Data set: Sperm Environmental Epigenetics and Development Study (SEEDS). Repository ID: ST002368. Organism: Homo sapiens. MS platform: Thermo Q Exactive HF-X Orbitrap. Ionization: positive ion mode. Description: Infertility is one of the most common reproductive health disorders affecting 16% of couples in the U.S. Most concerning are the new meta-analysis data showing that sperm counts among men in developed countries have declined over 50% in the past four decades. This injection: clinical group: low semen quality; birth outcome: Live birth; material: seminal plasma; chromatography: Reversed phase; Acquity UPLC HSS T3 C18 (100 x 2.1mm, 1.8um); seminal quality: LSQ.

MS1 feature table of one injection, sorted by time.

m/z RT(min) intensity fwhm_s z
130.0499 1.21 8.6e6 11 -
315.4659 1.21 5.8e6 3 -
428.9780 1.21 5.3e6 12 1
409.0194 1.21 5.1e6 12 1
240.0977 1.21 2.8e6 6 -
353.4757 1.21 2.5e6 3 -
202.1188 1.21 1.9e6 5 -
199.0426 1.21 1.7e6 9 -
259.1056 1.21 1.2e6 4 -
147.0406 1.21 1.2e6 8 -
213.0872 1.21 1.1e6 6 -
174.0762 1.21 9.5e5 6 -
175.1190 1.23 1.1e7 4 -
431.8814 1.23 8.0e6 4 3
331.1247 1.23 5.1e6 4 -
324.1627 1.23 4.6e6 3 -
324.4134 1.23 4.3e6 3 -
404.0348 1.23 3.5e6 7 -
369.1873 1.23 3.0e6 4 -
372.1694 1.23 2.9e6 3 -
310.0176 1.23 2.8e6 7 -
147.0253 1.23 2.8e6 9 -
70.0652 1.23 2.1e6 12 -
433.9785 1.23 1.5e6 11 -
179.9998 1.23 1.4e6 11 -
250.0378 1.23 1.2e6 10 -
442.9764 1.23 1.2e6 10 -
127.0867 1.23 9.6e5 5 -
391.1826 1.25 2.3e7 3 -
245.0768 1.25 1.8e7 3 -
372.6853 1.25 1.3e7 4 -
215.0199 1.25 1.2e7 7 -
215.0230 1.25 7.3e6 4 -
291.0822 1.25 4.0e6 6 -
187.1128 1.25 3.4e6 11 -
134.0449 1.25 3.3e6 4 -
187.1118 1.25 3.1e6 9 -
88.0394 1.25 2.2e6 33 -
392.6783 1.25 2.1e6 4 -
419.7027 1.25 2.0e6 6 -
315.1914 1.25 1.9e6 7 -
189.0049 1.25 1.9e6 9 -
392.9289 1.25 1.7e6 4 -
215.0271 1.25 1.5e6 5 -
419.9535 1.25 1.5e6 4 -
172.0969 1.25 1.1e6 8 -
351.8367 1.27 1.2e7 3 3
736.3114 1.27 5.0e6 3 -
302.0982 1.27 3.6e6 8 -
394.6446 1.27 3.0e6 7 -
340.5581 1.27 1.9e6 7 -
129.0545 1.27 1.7e6 17 -
472.1175 1.27 1.6e6 7 -
187.1142 1.27 1.2e6 9 -
138.0430 1.29 1.7e7 5 -
401.1779 1.29 1.5e7 7 1
292.9589 1.29 5.0e6 6 -
276.9866 1.29 3.3e6 6 -
139.0502 1.29 2.3e6 5 -
320.1452 1.29 1.9e6 5 -
246.1336 1.29 1.6e6 6 -
136.0759 1.31 3.3e6 5 -
291.9511 1.31 2.4e6 7 -
236.9981 1.31 1.1e6 9 -
229.9747 1.33 9.9e6 3 -
322.0768 1.33 4.3e6 5 -
214.0027 1.33 3.3e6 6 -
131.0471 1.33 3.1e6 3 -
99.0441 1.33 2.1e6 6 -
401.1542 1.33 2.1e6 6 -
257.1495 1.33 1.9e6 6 -
180.5157 1.33 1.6e6 8 -
148.9757 1.33 1.0e6 10 -
373.1354 1.35 1.0e7 5 -
190.5379 1.35 7.2e6 7 -
251.1244 1.35 6.1e6 5 -
443.0533 1.35 4.2e6 5 -
451.5388 1.35 3.3e6 5 -
459.0254 1.35 3.0e6 5 -
396.0409 1.35 2.8e6 7 -
395.1164 1.35 2.5e6 11 -
288.0897 1.35 2.3e6 5 -
225.0430 1.35 2.0e6 56 -
380.0684 1.35 1.5e6 5 -
124.0394 1.35 1.2e6 10 -
395.0330 1.35 1.1e6 5 -
261.0609 1.37 2.8e7 4 -
96.9953 1.37 2.2e7 5 -
178.0575 1.37 1.7e7 5 1
338.0880 1.37 1.7e7 4 -
149.0266 1.37 1.4e7 5 -
336.0968 1.37 1.1e7 4 -
174.9727 1.37 9.3e6 4 -
131.0160 1.37 9.0e6 5 -
160.0469 1.37 8.8e6 5 -
223.0472 1.37 8.6e6 4 -
351.0741 1.37 8.6e6 5 -
188.9882 1.37 7.1e6 4 -
191.0735 1.37 6.8e6 5 -
461.0594 1.37 6.6e6 4 -
136.0106 1.37 6.5e6 5 -
251.0347 1.37 6.5e6 5 -
117.0003 1.37 5.5e6 5 -
123.0109 1.37 5.3e6 5 -
490.7312 1.37 5.2e6 4 -
147.0473 1.37 4.6e6 5 -
442.0410 1.37 3.4e6 4 -
447.1326 1.37 3.3e6 5 -
95.0160 1.37 3.3e6 5 -
133.0317 1.37 3.2e6 5 -
399.1794 1.37 2.9e6 5 -
433.0463 1.37 2.8e6 4 -
222.0303 1.37 2.8e6 5 -
237.0245 1.37 2.8e6 4 -
251.0258 1.37 2.5e6 5 -
353.1081 1.37 2.5e6 5 -
126.0167 1.37 2.4e6 5 -
479.0706 1.37 2.4e6 5 -
230.1056 1.37 2.3e6 5 -
417.1994 1.37 2.1e6 6 -
78.9846 1.37 2.0e6 5 -
125.0266 1.37 2.0e6 5 -
382.1720 1.37 1.8e6 5 -
313.0035 1.37 1.8e6 5 -
414.0275 1.37 1.7e6 5 -
199.0094 1.37 1.5e6 6 -
124.9902 1.37 1.4e6 5 -
311.9958 1.37 1.4e6 4 -
81.0003 1.37 1.3e6 5 -
105.0010 1.37 1.2e6 8 -
212.0949 1.37 1.1e6 5 -
97.9948 1.37 1.0e6 5 -
115.0211 1.37 9.9e5 5 -
119.0161 1.37 9.7e5 5 -
266.9981 1.39 9.9e6 5 -
639.2475 1.39 8.0e6 7 1
346.1244 1.39 6.2e6 5 -
297.0313 1.39 5.3e6 5 -
287.4872 1.39 5.2e6 3 -
224.0633 1.39 3.8e6 46 -
191.5898 1.39 3.1e6 10 2
110.0714 1.39 2.3e6 5 -
249.0763 1.39 2.3e6 5 -
81.0700 1.39 2.1e6 47 -
283.1288 1.39 2.1e6 5 -
250.0379 1.39 1.7e6 5 -
237.0901 1.39 1.5e6 6 -
275.0346 1.39 1.2e6 5 -
230.1581 1.39 1.2e6 40 -
429.1221 1.41 3.0e6 6 -
333.0636 1.41 1.7e6 6 -
164.1071 1.42 2.0e7 17 1
175.0239 1.42 1.8e7 6 -
325.1429 1.42 4.8e6 5 -
158.0167 1.42 4.4e6 5 -
425.0422 1.42 4.0e6 5 -
171.0289 1.42 3.9e6 5 -
192.0504 1.42 2.7e6 5 -
615.2849 1.42 2.2e6 5 -
190.0823 1.42 1.8e6 5 -
125.0235 1.42 1.7e6 6 -
213.0244 1.42 1.7e6 6 -
130.0470 1.42 1.6e6 5 -
202.1803 1.45 2.0e7 4 -
118.1227 1.45 1.3e7 17 1
552.2155 1.45 1.1e7 5 1
227.1027 1.45 9.5e6 13 1
245.1132 1.45 8.0e6 13 1
199.1078 1.45 3.3e6 17 -
203.0527 1.45 2.5e6 16 -
162.0762 1.45 2.3e6 8 -
202.9638 1.45 1.7e6 6 -
258.9761 1.45 1.5e6 5 -
230.9589 1.45 1.3e6 5 -
184.0583 1.45 1.2e6 4 -
113.0234 1.45 1.2e6 15 -
161.0120 1.45 1.1e6 12 -
214.9865 1.45 9.7e5 5 -
131.1019 1.45 9.4e5 13 -
182.1177 1.47 1.8e7 13 1
102.9704 1.47 1.2e7 6 -
229.1547 1.47 8.7e6 28 -
203.0026 1.47 2.0e6 5 -
102.0809 1.47 2.0e6 16 -
132.0657 1.47 1.7e6 27 -
185.0422 1.47 1.2e6 14 -
215.1392 1.47 1.0e6 10 -
445.1973 1.49 1.3e7 5 3
132.9584 1.49 9.2e6 8 -
136.9533 1.49 8.4e6 8 -
147.0765 1.49 7.6e6 3 -
159.0133 1.49 3.4e6 7 -
172.9926 1.49 1.8e6 8 -
173.0290 1.49 1.7e6 6 -
167.9717 1.49 1.6e6 7 -
223.0207 1.49 1.5e6 5 -
177.9563 1.49 1.3e6 6 -
108.9584 1.49 1.3e6 7 -
190.9639 1.49 1.1e6 6 -
111.0234 1.49 1.0e6 7 -
150.9690 1.50 1.0e7 8 -
73.0649 1.50 1.0e7 53 -
120.9810 1.50 9.3e6 7 -
84.9598 1.50 7.2e6 8 -
163.9768 1.50 6.1e6 7 -
149.9612 1.50 5.8e6 7 -
116.9860 1.50 3.2e6 9 -
667.2923 1.50 2.4e6 4 -
148.9760 1.50 2.1e6 9 -
164.9483 1.50 1.7e6 6 -
190.0712 1.50 1.7e6 3 -
191.9721 1.50 1.3e6 14 -
267.1162 1.50 1.3e6 7 -
122.9741 1.50 1.3e6 10 -
187.0082 1.50 1.3e6 6 -
130.9654 1.50 1.3e6 5 -
174.9915 1.50 1.1e6 6 -
178.9639 1.50 1.1e6 6 -
149.0027 1.50 1.0e6 6 -
130.9820 1.50 1.0e6 14 -
176.9846 1.50 9.6e5 7 -
152.9694 1.50 9.5e5 6 -
239.1003 1.53 1.1e7 5 -
414.4365 1.53 5.0e6 3 -
152.0707 1.53 1.4e6 6 -
218.1155 1.53 1.4e6 13 -
519.2048 1.54 6.3e6 5 -
120.0567 1.54 5.0e6 3 -
417.0742 1.54 4.0e6 6 -
94.0652 1.54 2.2e6 19 -
136.0635 1.54 2.2e6 5 -
205.0664 1.54 2.0e6 8 -
190.1074 1.54 1.9e6 10 -
172.0970 1.54 1.1e6 9 -
394.1527 1.54 9.8e5 5 -
107.0491 1.56 2.9e7 5 1
109.0649 1.56 1.9e7 6 -
92.0576 1.56 1.6e7 6 -
96.0525 1.56 1.4e7 6 -
137.0729 1.56 8.6e6 5 -
181.0736 1.56 8.5e6 4 2
729.3281 1.56 6.7e6 6 1
94.0413 1.56 6.1e6 6 -
117.0573 1.56 5.0e6 5 -
108.0808 1.56 4.6e6 6 -
164.0706 1.56 3.6e6 6 -
93.0700 1.56 3.5e6 6 -
89.0386 1.56 1.8e6 4 -
147.0473 1.56 1.7e6 4 -
392.1264 1.56 1.3e6 5 -
122.0601 1.56 1.2e6 9 -
115.0503 1.58 1.6e7 5 -
356.0976 1.58 5.2e6 4 -
135.0679 1.58 4.7e6 6 -
384.1407 1.58 1.4e6 7 -
219.1225 1.58 1.2e6 13 -
80.0495 1.58 9.2e5 13 -
182.0664 1.60 2.1e7 6 -
204.0632 1.60 2.0e7 6 -
181.9269 1.60 1.1e7 6 -
246.1448 1.60 1.0e7 8 -
182.0988 1.60 7.8e6 5 -
182.0616 1.60 7.1e6 6 -
182.7002 1.60 4.5e6 6 -
181.4653 1.60 4.2e6 4 -
165.0416 1.60 3.6e6 6 -
266.0335 1.60 3.2e6 8 -
165.0665 1.60 2.3e6 6 -
124.0393 1.60 1.0e6 12 -
554.2096 1.62 1.8e7 5 -
107.0492 1.62 1.8e7 4 -
299.1601 1.62 4.3e6 6 -
282.0058 1.62 2.4e6 7 -
459.1835 1.62 2.2e6 7 -
374.1080 1.62 1.2e6 8 -
166.0863 1.62 1.1e6 6 -
150.9690 1.63 1.2e7 5 -
239.1003 1.63 1.0e7 5 -
196.1333 1.63 2.3e6 22 -
139.1119 1.63 1.8e6 59 -
443.1663 1.63 1.4e6 5 -
204.0868 1.63 9.8e5 21 -
102.9704 1.66 1.5e7 6 -
360.2002 1.66 1.4e7 10 1
132.9584 1.66 1.0e7 7 -
118.9428 1.66 7.3e6 7 -
149.9612 1.66 6.2e6 7 -
102.1152 1.66 4.0e6 6 -
159.0133 1.66 3.7e6 6 -
191.0551 1.66 3.2e6 5 -
134.9966 1.66 2.8e6 7 -
164.9847 1.66 2.7e6 7 -
172.9926 1.66 2.1e6 6 -
173.0290 1.66 1.8e6 6 -
213.0371 1.66 1.7e6 7 -
99.0441 1.66 1.7e6 7 -
164.9483 1.66 1.7e6 7 -
177.9564 1.66 1.6e6 11 -
129.0548 1.66 1.5e6 33 -
130.9653 1.66 1.3e6 11 -
187.0083 1.66 1.1e6 5 -
85.0886 1.66 1.0e6 6 -
149.0027 1.66 1.0e6 5 -
365.1674 1.68 1.9e7 12 2
322.0769 1.68 1.1e7 5 -
120.9810 1.68 1.0e7 5 -
136.9533 1.68 1.0e7 6 -
182.1175 1.68 9.8e6 8 -
215.0163 1.68 9.1e6 7 -
163.9768 1.68 7.3e6 7 -
129.0184 1.68 5.0e6 6 -
116.9860 1.68 3.8e6 7 -
90.9478 1.68 3.7e6 6 -
98.9843 1.68 3.1e6 5 -
144.9976 1.68 2.8e6 8 -
104.9635 1.68 2.4e6 8 -
167.9717 1.68 2.1e6 11 -
93.6020 1.68 1.3e6 5 -
108.9584 1.68 1.3e6 6 -
256.4296 1.68 1.3e6 5 -
122.9741 1.68 1.1e6 5 -
123.9455 1.68 1.1e6 5 -
130.9820 1.68 1.0e6 6 -
152.9694 1.68 9.4e5 6 -
295.8069 1.70 8.5e6 6 -
200.1283 1.70 8.0e6 5 -
206.0450 1.70 2.1e6 8 -
100.0758 1.70 1.4e6 6 -
102.1278 1.70 1.3e6 5 -
139.0027 1.72 2.0e7 9 -
245.0769 1.72 1.7e7 5 -
441.2092 1.72 1.3e7 3 -
157.0133 1.72 1.0e7 6 -
443.2067 1.72 8.5e6 4 -
111.0078 1.72 4.2e6 13 -
262.1285 1.72 3.3e6 5 -
496.2154 1.72 2.5e6 5 -
318.1295 1.72 1.5e6 7 -
447.9621 1.72 1.5e6 10 -
187.1078 1.72 1.5e6 15 -
448.2121 1.72 1.3e6 10 -
171.0289 1.72 9.4e5 10 -
263.1965 1.74 2.7e7 5 -
132.0967 1.74 2.2e7 5 -
132.1970 1.74 1.8e7 5 -
132.0922 1.74 1.7e7 7 -
395.1174 1.74 1.5e7 5 1
132.1081 1.74 1.3e7 6 -
132.0063 1.74 1.1e7 6 -
213.1234 1.74 8.3e6 20 1
262.0921 1.74 7.7e6 6 1
241.1546 1.74 7.4e6 22 1
197.0058 1.74 7.3e6 6 -
393.1868 1.74 6.2e6 5 -
202.1187 1.74 2.8e6 7 -
255.0951 1.74 2.6e6 5 -
345.2020 1.74 2.0e6 8 -
244.0816 1.74 1.6e6 7 -
133.1149 1.74 1.2e6 5 -
138.0551 1.74 1.1e6 8 -
216.0198 1.74 9.7e5 8 -
132.1069 1.76 1.8e7 7 -
470.1860 1.76 1.5e7 5 1
132.0739 1.76 1.2e7 5 -
87.0936 1.76 8.5e6 6 1
115.0755 1.76 7.3e6 7 1
182.0674 1.76 6.9e6 5 -
70.0733 1.76 2.4e6 6 -
114.0914 1.76 2.2e6 16 -
97.0649 1.76 1.6e6 8 -
340.1115 1.76 1.6e6 6 -
204.1344 1.76 1.1e6 6 -
284.0740 1.78 1.0e7 6 1
324.1289 1.78 1.4e6 7 -
449.2244 1.78 1.2e6 5 -
339.0977 1.78 9.6e5 14 -
322.0768 1.80 6.2e6 7 -
344.0587 1.80 3.3e6 7 -
453.1716 1.80 3.1e6 5 -
129.1389 1.80 2.9e6 30 -
344.1734 1.80 2.7e6 5 -
216.0544 1.80 2.5e6 7 -
204.2264 1.80 1.6e6 10 -
140.0687 1.80 1.5e6 7 -
448.2038 1.82 2.1e7 9 1
150.9689 1.82 8.9e6 6 -
135.0110 1.82 2.8e6 8 -
177.0579 1.82 2.2e6 6 -
359.1560 1.84 1.0e7 8 1
136.9532 1.84 9.1e6 6 -
118.1227 1.84 9.1e6 6 -
377.9263 1.84 6.8e6 4 -
149.9611 1.84 5.6e6 8 -
378.1769 1.84 4.9e6 5 -
329.1818 1.84 4.9e6 5 -
90.9478 1.84 3.1e6 8 -
503.5664 1.84 2.1e6 4 -
246.1449 1.84 1.8e6 5 -
307.0834 1.84 1.7e6 8 -
224.1030 1.84 1.7e6 9 -
